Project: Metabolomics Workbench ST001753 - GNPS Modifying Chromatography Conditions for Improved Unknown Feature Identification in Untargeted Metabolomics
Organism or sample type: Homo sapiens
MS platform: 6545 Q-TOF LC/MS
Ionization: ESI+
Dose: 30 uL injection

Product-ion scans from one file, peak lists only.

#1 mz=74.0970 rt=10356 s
Strong, > 30 %: m/z 40.9872 46.0657 49.9879
Medium, 10–30 %: m/z 47.9533 74.0968

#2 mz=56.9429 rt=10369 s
Strong, > 30 %: m/z 55.9347 56.9426
Medium, 10–30 %: m/z 56.9644
Weak, ≤ 10 %: m/z 56.0480 57.0524

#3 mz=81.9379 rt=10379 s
Strong, > 30 %: m/z 49.9889 79.0529
Medium, 10–30 %: m/z 55.0543
Weak, ≤ 10 %: m/z 79.0794

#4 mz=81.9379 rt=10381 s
Strong, > 30 %: m/z 40.9872 60.4860

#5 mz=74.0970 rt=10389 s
Strong, > 30 %: m/z 46.0644 49.9883
Medium, 10–30 %: m/z 40.0174 41.9583 42.0346 57.9341 74.0954
Weak, ≤ 10 %: m/z 57.0521

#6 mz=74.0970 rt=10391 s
Strong, > 30 %: m/z 46.0651 49.9881 74.0981
Medium, 10–30 %: m/z 50.5035 56.9343
Weak, ≤ 10 %: m/z 50.1312

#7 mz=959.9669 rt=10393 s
Strong, > 30 %: m/z 959.9686
Weak, ≤ 10 %: m/z 377.0902 869.5251 873.4623

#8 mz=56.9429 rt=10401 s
Strong, > 30 %: m/z 56.9428
Weak, ≤ 10 %: m/z 41.0376

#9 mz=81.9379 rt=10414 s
Strong, > 30 %: m/z 41.0265 56.0494
Medium, 10–30 %: m/z 41.9892

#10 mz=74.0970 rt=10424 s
Strong, > 30 %: m/z 46.0644 49.9878 56.9346 74.0956
Medium, 10–30 %: m/z 57.3837

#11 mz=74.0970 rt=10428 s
Strong, > 30 %: m/z 49.9877 56.9354 74.0965
Medium, 10–30 %: m/z 46.0668
Weak, ≤ 10 %: m/z 50.1758

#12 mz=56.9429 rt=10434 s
Strong, > 30 %: m/z 56.9423
Medium, 10–30 %: m/z 41.0395

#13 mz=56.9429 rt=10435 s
Strong, > 30 %: m/z 55.9347 56.9426
Medium, 10–30 %: m/z 56.9658
Weak, ≤ 10 %: m/z 56.0485 57.0450 57.0578

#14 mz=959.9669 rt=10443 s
Strong, > 30 %: m/z 959.9707
Medium, 10–30 %: m/z 942.4015

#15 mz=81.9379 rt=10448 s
Strong, > 30 %: m/z 53.9666 55.9338 66.0471

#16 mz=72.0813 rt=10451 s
Strong, > 30 %: m/z 44.0502 55.9347
Medium, 10–30 %: m/z 56.0489
Weak, ≤ 10 %: m/z 42.0348 45.7178 55.0560 72.0797

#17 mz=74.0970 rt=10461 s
Strong, > 30 %: m/z 44.0499 46.0662 46.5089 49.9875 74.0969
Medium, 10–30 %: m/z 40.9883 56.9347
Weak, ≤ 10 %: m/z 50.2446

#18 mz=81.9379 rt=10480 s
Strong, > 30 %: m/z 40.9874 67.0402 79.0552
Medium, 10–30 %: m/z 53.9398 81.9375

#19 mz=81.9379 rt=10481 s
Strong, > 30 %: m/z 68.4519 77.0385 79.0528
Weak, ≤ 10 %: m/z 55.9361

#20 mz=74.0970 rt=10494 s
Strong, > 30 %: m/z 40.9881 41.0268 46.0651 49.9872 56.9351 74.0958
Weak, ≤ 10 %: m/z 50.0179 50.1041

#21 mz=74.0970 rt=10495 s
Strong, > 30 %: m/z 41.9592 46.0653 49.9873 74.0960
Weak, ≤ 10 %: m/z 46.0801

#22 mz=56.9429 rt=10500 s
Strong, > 30 %: m/z 55.9346 56.9423
Medium, 10–30 %: m/z 56.9651
Weak, ≤ 10 %: m/z 56.0499 56.4211 57.2460

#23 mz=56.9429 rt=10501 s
Strong, > 30 %: m/z 55.9349
Medium, 10–30 %: m/z 56.9419 56.9648
Weak, ≤ 10 %: m/z 56.0485 57.0530

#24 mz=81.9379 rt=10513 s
Strong, > 30 %: m/z 55.0553 55.9343 77.0365
Medium, 10–30 %: m/z 49.9442

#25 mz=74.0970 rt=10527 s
Strong, > 30 %: m/z 49.9883 56.9347 74.0973
Medium, 10–30 %: m/z 46.0662

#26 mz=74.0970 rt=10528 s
Strong, > 30 %: m/z 46.0281 46.0657 49.9889 56.9393 57.0340 74.0962
Medium, 10–30 %: m/z 41.0263
Weak, ≤ 10 %: m/z 56.9655

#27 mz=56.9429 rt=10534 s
Strong, > 30 %: m/z 55.9348 56.9422
Medium, 10–30 %: m/z 56.9647
Weak, ≤ 10 %: m/z 56.0670 57.3578

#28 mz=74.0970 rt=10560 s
Strong, > 30 %: m/z 42.0335 49.9874 74.0964
Weak, ≤ 10 %: m/z 50.5786

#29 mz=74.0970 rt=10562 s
Strong, > 30 %: m/z 49.9880 55.9351 56.9354 60.5112 74.0971
Medium, 10–30 %: m/z 51.0581

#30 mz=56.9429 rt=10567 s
Strong, > 30 %: m/z 56.9423
Weak, ≤ 10 %: m/z 41.0267 55.1568

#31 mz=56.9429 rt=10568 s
Strong, > 30 %: m/z 56.9426
Weak, ≤ 10 %: m/z 41.0389

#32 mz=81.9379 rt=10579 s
Strong, > 30 %: m/z 53.0393 62.9811 67.0422
Medium, 10–30 %: m/z 79.9409
Weak, ≤ 10 %: m/z 53.0661 65.0360

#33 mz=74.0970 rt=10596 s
Strong, > 30 %: m/z 42.0338 46.0664 46.5092
Medium, 10–30 %: m/z 49.9886 56.9354 74.0952
Weak, ≤ 10 %: m/z 46.0897

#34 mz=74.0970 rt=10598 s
Strong, > 30 %: m/z 49.9881 56.9349
Medium, 10–30 %: m/z 55.9344 74.0968

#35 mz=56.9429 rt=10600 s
Strong, > 30 %: m/z 56.9430
Weak, ≤ 10 %: m/z 40.0993

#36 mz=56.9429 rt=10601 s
Strong, > 30 %: m/z 55.9346
Medium, 10–30 %: m/z 56.9424 56.9645
Weak, ≤ 10 %: m/z 56.0484

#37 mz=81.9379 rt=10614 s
Strong, > 30 %: m/z 41.0385 80.0483

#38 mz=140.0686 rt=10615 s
Strong, > 30 %: m/z 54.9466 83.9288 96.0770
Medium, 10–30 %: m/z 53.9399 70.9419 81.0555 94.9423 120.9534 121.9529
Weak, ≤ 10 %: m/z 53.9465

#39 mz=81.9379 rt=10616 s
Strong, > 30 %: m/z 54.0424 55.0177
Medium, 10–30 %: m/z 54.0637 79.9420

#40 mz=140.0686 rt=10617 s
Strong, > 30 %: m/z 52.9998 54.9469 83.9306 96.0779 121.9526 140.0683
Medium, 10–30 %: m/z 51.9402 53.9382 57.9344 77.0373

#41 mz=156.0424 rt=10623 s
Strong, > 30 %: m/z 51.9398 52.9474 57.0690 67.9345 93.9417
Medium, 10–30 %: m/z 100.0750
Weak, ≤ 10 %: m/z 69.0244

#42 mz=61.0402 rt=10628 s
Strong, > 30 %: m/z 44.0135
Medium, 10–30 %: m/z 49.9877 61.0384
Weak, ≤ 10 %: m/z 43.0171 44.0493

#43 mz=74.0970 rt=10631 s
Strong, > 30 %: m/z 41.9583 46.0666 49.9885 55.9356
Medium, 10–30 %: m/z 40.9868 56.9367 60.5101
Weak, ≤ 10 %: m/z 46.5771

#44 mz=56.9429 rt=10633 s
Strong, > 30 %: m/z 56.9421
Weak, ≤ 10 %: m/z 54.9381

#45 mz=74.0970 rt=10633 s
Strong, > 30 %: m/z 49.9882 74.0966
Medium, 10–30 %: m/z 46.0652 56.9353
Weak, ≤ 10 %: m/z 41.9583 43.9569 44.0497 57.0446

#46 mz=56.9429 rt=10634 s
Strong, > 30 %: m/z 55.9347 56.9425
Medium, 10–30 %: m/z 56.9658
Weak, ≤ 10 %: m/z 56.2254 57.0526

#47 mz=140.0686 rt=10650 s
Strong, > 30 %: m/z 54.9475 83.9303
Medium, 10–30 %: m/z 51.9396 121.9511 140.0694
Weak, ≤ 10 %: m/z 68.9416 77.0299 95.9718 96.0772

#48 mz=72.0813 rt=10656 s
Strong, > 30 %: m/z 44.0501 55.9573 72.0803
Medium, 10–30 %: m/z 55.9351

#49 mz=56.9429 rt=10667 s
Strong, > 30 %: m/z 56.9427
Weak, ≤ 10 %: m/z 41.0264 42.0348

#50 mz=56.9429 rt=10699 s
Strong, > 30 %: m/z 55.9347
Medium, 10–30 %: m/z 56.9425
Weak, ≤ 10 %: m/z 55.9754 56.0490 56.9645

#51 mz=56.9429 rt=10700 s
Strong, > 30 %: m/z 55.9345 56.9420
Medium, 10–30 %: m/z 56.9652
Weak, ≤ 10 %: m/z 56.0110 56.0487

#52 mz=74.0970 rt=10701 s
Strong, > 30 %: m/z 46.0658 56.9372
Medium, 10–30 %: m/z 49.9861 50.2594 55.9327

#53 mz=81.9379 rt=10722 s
Strong, > 30 %: m/z 54.0404
Medium, 10–30 %: m/z 79.0554

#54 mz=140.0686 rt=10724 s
Strong, > 30 %: m/z 54.9475 96.0790
Medium, 10–30 %: m/z 51.9404 81.0547 83.9297
Weak, ≤ 10 %: m/z 53.9389 65.9392 95.9708 98.9381 140.0672

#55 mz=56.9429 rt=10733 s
Strong, > 30 %: m/z 55.9348
Medium, 10–30 %: m/z 56.9422 56.9652
Weak, ≤ 10 %: m/z 56.0497 57.1522

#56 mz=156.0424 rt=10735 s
Strong, > 30 %: m/z 67.9350 83.9308 96.9374 138.9515
Medium, 10–30 %: m/z 41.0400 52.9465 56.9354 68.9353 82.9436
Weak, ≤ 10 %: m/z 81.9347

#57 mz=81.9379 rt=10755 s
Strong, > 30 %: m/z 78.0428
Medium, 10–30 %: m/z 55.0475 55.9341 67.0424 78.0656
Weak, ≤ 10 %: m/z 78.0792

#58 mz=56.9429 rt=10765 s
Strong, > 30 %: m/z 56.9423
Weak, ≤ 10 %: m/z 42.0346

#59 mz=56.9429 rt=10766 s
Strong, > 30 %: m/z 55.9347 56.9426
Medium, 10–30 %: m/z 56.9653
Weak, ≤ 10 %: m/z 55.9829 56.4421 57.0498

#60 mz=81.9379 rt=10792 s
Strong, > 30 %: m/z 49.9464 54.0331 67.9513

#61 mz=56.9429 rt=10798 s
Strong, > 30 %: m/z 55.9345
Medium, 10–30 %: m/z 56.9418 56.9649
Weak, ≤ 10 %: m/z 56.0489 57.0311
